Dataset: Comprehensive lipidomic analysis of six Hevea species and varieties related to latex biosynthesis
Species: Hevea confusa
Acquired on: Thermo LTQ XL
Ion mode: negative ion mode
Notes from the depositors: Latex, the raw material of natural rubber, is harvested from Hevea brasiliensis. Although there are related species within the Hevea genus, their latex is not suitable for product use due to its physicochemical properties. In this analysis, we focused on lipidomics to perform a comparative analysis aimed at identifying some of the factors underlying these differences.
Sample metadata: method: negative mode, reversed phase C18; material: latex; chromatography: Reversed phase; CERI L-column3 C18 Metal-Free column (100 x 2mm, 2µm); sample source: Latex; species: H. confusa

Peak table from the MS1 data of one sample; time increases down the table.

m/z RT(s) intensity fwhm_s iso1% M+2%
233.1 2038 6.3e3 9 - -
250.2 2049 2.6e3 8 - -
211.0 2051 1.9e3 5 - -
233.2 2051 7.4e3 17 - -
250.1 2054 2.0e3 8 - -
249.1 2057 1.4e4 28 - -
1146.0 2057 2.9e3 35 - -
641.1 2058 1.1e4 25 - -
1122.3 2062 2.9e3 32 - -
233.2 2068 6.3e3 14 - -
304.9 2068 3.1e3 13 - -
250.2 2070 2.6e3 15 - -
544.1 2072 2.4e3 7 - -
304.9 2085 2.9e3 16 - -
1305.2 2085 2.1e3 8 - -
210.9 2091 2.8e3 6 - -
